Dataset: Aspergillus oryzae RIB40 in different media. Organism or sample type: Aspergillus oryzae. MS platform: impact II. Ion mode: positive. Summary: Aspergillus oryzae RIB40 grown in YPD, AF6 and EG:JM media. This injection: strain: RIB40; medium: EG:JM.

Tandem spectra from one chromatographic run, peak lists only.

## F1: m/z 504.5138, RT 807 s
	184.200 -> 11
	239.233 -> 73
	240.236 -> 11
	256.259 -> 101
	257.263 -> 17
	264.265 -> 25
	266.280 -> 332
	267.284 -> 65
	268.296 -> 1000
	269.300 -> 183
	270.304 -> 14
	366.371 -> 15
	380.386 -> 17
	394.403 -> 18
	408.418 -> 19
	422.434 -> 18
	436.450 -> 12
	501.375 -> 11
	504.513 -> 96

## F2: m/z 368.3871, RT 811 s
	133.095 -> 121
	142.118 -> 72
	151.015 -> 81
	176.138 -> 208
	204.025 -> 82
	229.131 -> 94
	244.151 -> 315
	254.280 -> 72
	256.261 -> 1000
	257.262 -> 168
	283.259 -> 165
	284.291 -> 460
	285.006 -> 121
	311.290 -> 74
	320.254 -> 482
	324.322 -> 231
	324.360 -> 85
	325.324 -> 109
	352.303 -> 75
	365.244 -> 105
	366.372 -> 102
	368.386 -> 945

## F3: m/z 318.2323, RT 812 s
	135.110 -> 265
	135.918 -> 223
	142.116 -> 501
	154.020 -> 259
	164.990 -> 249
	167.032 -> 291
	167.987 -> 220
	170.005 -> 356
	178.152 -> 233
	179.077 -> 227
	184.019 -> 333
	184.039 -> 262
	185.992 -> 230
	187.144 -> 220
	198.035 -> 272
	219.168 -> 343
	226.067 -> 294
	227.218 -> 246
	255.237 -> 275
	305.180 -> 256
	315.177 -> 1000
	315.211 -> 437

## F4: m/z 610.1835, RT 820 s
	147.060 -> 87
	177.107 -> 45
	221.080 -> 362
	222.080 -> 72
	223.076 -> 54
	239.090 -> 56
	266.996 -> 237
	267.997 -> 50
	281.047 -> 345
	282.049 -> 45
	283.044 -> 45
	285.007 -> 58
	299.059 -> 80
	318.239 -> 79
	326.963 -> 65
	355.067 -> 1000
	356.068 -> 309
	357.065 -> 192
	358.064 -> 50
	400.983 -> 156
	415.035 -> 75
	606.426 -> 55

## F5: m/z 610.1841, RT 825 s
	133.080 -> 107
	147.061 -> 82
	177.106 -> 96
	207.027 -> 53
	221.080 -> 302
	266.996 -> 176
	267.997 -> 63
	281.047 -> 365
	282.047 -> 59
	285.007 -> 72
	318.237 -> 270
	326.964 -> 65
	355.068 -> 1000
	356.069 -> 351
	357.065 -> 251
	400.982 -> 142
	401.985 -> 61
	415.036 -> 135
	606.427 -> 88
	606.596 -> 67
	607.592 -> 61
	608.581 -> 53

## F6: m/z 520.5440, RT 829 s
	142.118 -> 29
	195.115 -> 21
	220.125 -> 19
	239.233 -> 34
	256.259 -> 36
	266.279 -> 48
	268.296 -> 165
	269.299 -> 42
	280.260 -> 58
	282.276 -> 1000
	282.312 -> 317
	283.279 -> 210
	283.315 -> 30
	284.291 -> 85
	347.176 -> 26
	394.401 -> 32
	395.404 -> 23
	504.513 -> 23
	517.370 -> 635
	517.449 -> 23
	518.374 -> 257
	520.544 -> 409

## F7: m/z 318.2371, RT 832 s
	135.111 -> 571
	142.117 -> 541
	150.121 -> 394
	154.117 -> 268
	169.982 -> 376
	179.112 -> 407
	183.996 -> 420
	185.126 -> 403
	198.037 -> 264
	209.195 -> 277
	210.117 -> 264
	220.171 -> 307
	224.138 -> 273
	226.213 -> 277
	254.100 -> 571
	262.071 -> 290
	274.063 -> 416
	302.068 -> 390
	305.174 -> 390
	315.176 -> 1000
	316.178 -> 273
	318.237 -> 429

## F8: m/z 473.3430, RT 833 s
	142.118 -> 16
	158.146 -> 19
	159.074 -> 14
	172.111 -> 44
	174.144 -> 13
	226.210 -> 13
	227.196 -> 26
	238.248 -> 27
	240.267 -> 21
	242.281 -> 13
	268.295 -> 13
	270.239 -> 116
	271.243 -> 37
	282.275 -> 12
	288.250 -> 33
	298.271 -> 21
	348.178 -> 14
	469.384 -> 26
	470.388 -> 32
	471.292 -> 57
	471.327 -> 106
	473.344 -> 1000

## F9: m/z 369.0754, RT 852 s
	117.086 -> 29
	123.085 -> 50
	137.101 -> 1000
	138.104 -> 93
	142.116 -> 13
	153.096 -> 80
	162.984 -> 12
	194.111 -> 12
	205.860 -> 14
	219.154 -> 13
	233.171 -> 23
	244.153 -> 24
	256.259 -> 14
	268.261 -> 11
	283.260 -> 44
	284.263 -> 14
	308.291 -> 13
	311.291 -> 11
	320.254 -> 22
	324.323 -> 120
	325.326 -> 26
	333.097 -> 11

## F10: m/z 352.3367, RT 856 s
	137.101 -> 1000
	138.104 -> 149
	151.105 -> 84
	162.984 -> 129
	164.867 -> 240
	183.132 -> 84
	185.856 -> 76
	197.888 -> 76
	200.860 -> 87
	203.860 -> 80
	207.853 -> 87
	210.873 -> 219
	212.851 -> 76
	220.878 -> 79
	244.901 -> 114
	252.870 -> 144
	254.865 -> 867
	255.865 -> 189
	258.859 -> 92
	272.874 -> 262
	295.272 -> 83
	350.228 -> 179

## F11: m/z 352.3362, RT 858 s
	117.085 -> 104
	137.101 -> 1000
	138.106 -> 133
	155.877 -> 121
	164.866 -> 374
	172.856 -> 179
	181.986 -> 108
	182.858 -> 122
	194.891 -> 115
	199.865 -> 120
	205.861 -> 107
	210.875 -> 160
	217.858 -> 125
	221.852 -> 138
	229.059 -> 106
	230.860 -> 120
	244.880 -> 155
	252.867 -> 112
	254.863 -> 544
	255.865 -> 213
	258.861 -> 146
	272.872 -> 129

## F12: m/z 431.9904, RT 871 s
	137.101 -> 1000
	138.105 -> 110
	170.859 -> 15
	172.856 -> 29
	173.079 -> 40
	175.076 -> 22
	190.869 -> 20
	217.858 -> 21
	225.858 -> 15
	233.171 -> 592
	234.175 -> 84
	255.868 -> 16
	280.859 -> 15
	281.137 -> 15
	289.831 -> 20
	295.863 -> 20
	297.771 -> 16
	303.818 -> 15
	306.756 -> 24
	314.774 -> 18
	322.761 -> 19
	392.679 -> 15

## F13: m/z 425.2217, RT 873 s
	125.090 -> 551
	131.922 -> 432
	133.923 -> 476
	137.101 -> 1000
	146.992 -> 341
	147.073 -> 335
	154.997 -> 357
	164.979 -> 303
	200.961 -> 324
	203.043 -> 416
	204.106 -> 373
	208.130 -> 308
	217.855 -> 481
	230.887 -> 449
	233.172 -> 935
	244.059 -> 303
	254.097 -> 303
	256.860 -> 373
	291.733 -> 319
	321.925 -> 308
	337.772 -> 487
	423.323 -> 313

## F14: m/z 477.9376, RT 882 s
	233.172 -> 999
	234.177 -> 131
	311.863 -> 191
	313.099 -> 532
	314.875 -> 116
	315.096 -> 522
	330.843 -> 125
	389.823 -> 128
	397.020 -> 636
	399.017 -> 170
	415.721 -> 143
	433.725 -> 125
	435.731 -> 151
	436.727 -> 133
	437.711 -> 156
	441.248 -> 140
	441.796 -> 155
	445.796 -> 120
	473.944 -> 290
	474.944 -> 163
	475.941 -> 1000
	477.942 -> 622

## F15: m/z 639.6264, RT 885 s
	157.131 -> 18
	305.139 -> 20
	311.308 -> 147
	312.310 -> 31
	329.321 -> 55
	331.316 -> 18
	371.315 -> 30
	388.306 -> 23
	392.814 -> 22
	405.317 -> 29
	420.835 -> 18
	477.657 -> 22
	507.314 -> 149
	508.318 -> 101
	509.314 -> 33
	553.670 -> 20
	566.725 -> 19
	605.425 -> 156
	606.428 -> 115
	607.425 -> 75
	623.437 -> 47
	639.629 -> 1000

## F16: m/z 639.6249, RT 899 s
	129.102 -> 254
	133.043 -> 209
	134.042 -> 235
	135.046 -> 182
	149.039 -> 569
	171.151 -> 246
	185.166 -> 217
	227.214 -> 230
	231.210 -> 198
	241.229 -> 349
	307.120 -> 294
	309.134 -> 206
	311.309 -> 989
	312.311 -> 214
	329.321 -> 1000
	330.323 -> 196
	507.319 -> 347
	537.509 -> 185
	605.424 -> 587
	605.460 -> 185
	606.429 -> 291
	607.430 -> 193

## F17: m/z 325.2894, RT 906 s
	131.098 -> 298
	162.830 -> 303
	164.971 -> 273
	172.857 -> 748
	173.855 -> 348
	185.885 -> 434
	185.900 -> 288
	190.927 -> 273
	199.858 -> 273
	200.863 -> 1000
	203.870 -> 283
	217.855 -> 338
	218.051 -> 318
	218.840 -> 813
	220.170 -> 313
	225.836 -> 465
	240.802 -> 288
	242.796 -> 697
	242.841 -> 439
	244.790 -> 465
	279.089 -> 662
	284.292 -> 455

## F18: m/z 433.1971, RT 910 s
	137.100 -> 297
	149.016 -> 209
	149.941 -> 125
	211.980 -> 134
	213.886 -> 132
	218.158 -> 132
	233.172 -> 1000
	234.174 -> 427
	240.078 -> 123
	270.149 -> 136
	278.775 -> 123
	286.862 -> 140
	301.804 -> 149
	316.854 -> 142
	319.790 -> 134
	338.181 -> 128
	350.764 -> 130
	358.759 -> 123
	369.755 -> 167
	370.892 -> 138
	415.236 -> 130
	429.998 -> 132

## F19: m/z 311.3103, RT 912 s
	112.960 -> 329
	149.015 -> 329
	150.040 -> 349
	162.827 -> 625
	166.897 -> 401
	168.865 -> 342
	172.864 -> 382
	172.970 -> 322
	185.888 -> 1000
	196.875 -> 309
	197.889 -> 441
	198.009 -> 355
	203.856 -> 395
	209.867 -> 316
	217.876 -> 375
	218.905 -> 329
	225.851 -> 316
	237.052 -> 316
	237.873 -> 382
	249.982 -> 322
	256.264 -> 322
	279.207 -> 335

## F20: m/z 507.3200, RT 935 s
	143.119 -> 110
	174.946 -> 549
	175.945 -> 95
	192.955 -> 526
	202.952 -> 721
	203.951 -> 138
	213.974 -> 94
	215.972 -> 1000
	216.976 -> 85
	224.067 -> 121
	238.898 -> 94
	256.261 -> 81
	265.857 -> 94
	268.114 -> 92
	270.000 -> 84
	289.902 -> 131
	369.303 -> 81
	369.801 -> 85
	395.758 -> 88
	406.795 -> 84
	408.776 -> 91
	410.333 -> 95

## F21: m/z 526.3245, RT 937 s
	140.062 -> 276
	193.007 -> 226
	233.983 -> 370
	269.828 -> 218
	293.869 -> 214
	343.726 -> 230
	345.873 -> 210
	374.827 -> 247
	390.032 -> 259
	400.709 -> 226
	404.955 -> 226
	411.094 -> 239
	435.205 -> 218
	468.810 -> 226
	468.868 -> 284
	469.748 -> 284
	472.651 -> 226
	473.036 -> 210
	475.858 -> 210
	507.315 -> 1000
	508.310 -> 391
	509.314 -> 477

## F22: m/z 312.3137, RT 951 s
	161.090 -> 238
	161.892 -> 179
	178.115 -> 231
	205.010 -> 186
	209.947 -> 210
	211.853 -> 203
	224.087 -> 190
	226.905 -> 179
	230.885 -> 231
	231.885 -> 224
	235.827 -> 186
	237.826 -> 183
	243.853 -> 200
	243.873 -> 200
	248.830 -> 262
	254.864 -> 241
	256.261 -> 1000
	265.888 -> 200
	268.905 -> 190
	277.216 -> 279
	283.869 -> 255
	309.272 -> 214

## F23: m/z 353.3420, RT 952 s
	113.072 -> 811
	127.087 -> 1000
	143.121 -> 561
	169.077 -> 351
	169.916 -> 324
	173.128 -> 324
	175.145 -> 338
	177.987 -> 344
	187.971 -> 331
	193.190 -> 331
	215.139 -> 446
	216.941 -> 324
	217.814 -> 399
	227.197 -> 385
	234.832 -> 331
	234.858 -> 378
	245.818 -> 324
	245.887 -> 378
	250.834 -> 399
	271.240 -> 378
	272.874 -> 344
	280.128 -> 378

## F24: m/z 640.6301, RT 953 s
	119.027 -> 416
	133.045 -> 481
	143.116 -> 206
	147.062 -> 195
	149.037 -> 258
	157.136 -> 390
	193.014 -> 169
	195.991 -> 183
	227.213 -> 284
	259.242 -> 278
	295.276 -> 424
	311.310 -> 1000
	312.316 -> 255
	325.125 -> 232
	329.321 -> 980
	330.322 -> 424
	363.787 -> 203
	507.318 -> 189
	508.319 -> 183
	509.318 -> 312
	605.427 -> 364
	640.629 -> 186

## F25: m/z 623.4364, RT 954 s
	157.135 -> 529
	178.994 -> 1000
	193.014 -> 416
	194.992 -> 222
	195.991 -> 231
	211.022 -> 362
	217.957 -> 276
	234.115 -> 235
	275.888 -> 231
	278.109 -> 547
	281.053 -> 231
	325.908 -> 226
	340.781 -> 222
	370.133 -> 244
	391.807 -> 222
	396.811 -> 281
	462.109 -> 222
	478.673 -> 235
	484.068 -> 253
	507.314 -> 222
	605.426 -> 724
	606.431 -> 443

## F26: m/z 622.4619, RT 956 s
	160.133 -> 457
	171.149 -> 993
	175.145 -> 435
	178.996 -> 1000
	245.009 -> 384
	277.109 -> 500
	295.115 -> 391
	307.117 -> 384
	309.136 -> 638
	322.842 -> 355
	335.002 -> 362
	341.138 -> 391
	347.842 -> 384
	356.065 -> 420
	368.756 -> 370
	381.146 -> 398
	406.713 -> 355
	438.224 -> 384
	444.749 -> 370
	459.824 -> 406
	605.423 -> 732
	606.425 -> 602

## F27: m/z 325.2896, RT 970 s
	141.965 -> 126
	188.941 -> 104
	213.197 -> 114
	221.865 -> 130
	240.800 -> 157
	240.930 -> 132
	242.795 -> 191
	243.802 -> 130
	244.789 -> 134
	251.941 -> 159
	258.855 -> 120
	263.811 -> 106
	267.263 -> 120
	276.855 -> 98
	276.873 -> 104
	279.090 -> 520
	283.821 -> 232
	285.276 -> 1000
	287.247 -> 110
	309.295 -> 169
	311.308 -> 325
	325.290 -> 209

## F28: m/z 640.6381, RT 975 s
	311.310 -> 302
	312.312 -> 105
	313.312 -> 54
	329.319 -> 162
	330.327 -> 42
	331.323 -> 34
	371.313 -> 114
	387.307 -> 84
	388.311 -> 35
	390.308 -> 31
	428.786 -> 34
	470.796 -> 33
	507.317 -> 179
	508.319 -> 81
	509.311 -> 107
	551.663 -> 40
	554.636 -> 31
	605.428 -> 304
	606.430 -> 149
	607.425 -> 64
	608.425 -> 42
	640.632 -> 1000

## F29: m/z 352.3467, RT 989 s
	111.110 -> 478
	116.967 -> 532
	127.087 -> 1000
	150.965 -> 478
	165.942 -> 441
	169.136 -> 549
	170.864 -> 559
	186.167 -> 496
	193.189 -> 478
	203.862 -> 423
	208.878 -> 432
	215.831 -> 469
	224.834 -> 532
	227.211 -> 496
	231.797 -> 432
	233.870 -> 595
	252.835 -> 522
	258.862 -> 450
	276.844 -> 432
	279.090 -> 432
	298.019 -> 450
	336.185 -> 441

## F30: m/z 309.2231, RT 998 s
	167.922 -> 196
	172.970 -> 232
	176.876 -> 207
	182.990 -> 239
	190.979 -> 261
	205.100 -> 186
	227.193 -> 296
	243.011 -> 214
	254.012 -> 218
	254.865 -> 414
	263.014 -> 218
	263.201 -> 193
	265.177 -> 236
	267.889 -> 196
	271.258 -> 196
	272.874 -> 1000
	279.230 -> 200
	279.855 -> 193
	291.227 -> 271
	292.223 -> 207
	292.250 -> 218
	306.906 -> 200

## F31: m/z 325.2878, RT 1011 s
	118.079 -> 345
	128.879 -> 237
	136.982 -> 396
	155.854 -> 350
	168.941 -> 254
	170.871 -> 266
	173.124 -> 305
	181.938 -> 299
	188.861 -> 362
	189.964 -> 254
	190.835 -> 328
	190.927 -> 237
	199.853 -> 249
	211.846 -> 277
	212.867 -> 249
	220.857 -> 350
	221.911 -> 294
	229.074 -> 277
	231.825 -> 288
	279.091 -> 1000
	284.291 -> 345
	285.827 -> 254

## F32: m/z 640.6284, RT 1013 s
	119.028 -> 194
	121.035 -> 120
	127.088 -> 471
	133.043 -> 603
	157.135 -> 368
	171.151 -> 165
	178.996 -> 316
	199.183 -> 143
	247.150 -> 114
	259.240 -> 149
	295.279 -> 205
	309.295 -> 374
	311.310 -> 1000
	312.314 -> 347
	313.308 -> 120
	325.126 -> 171
	329.320 -> 544
	330.324 -> 128
	542.525 -> 122
	605.427 -> 215
	606.425 -> 120
	607.423 -> 118
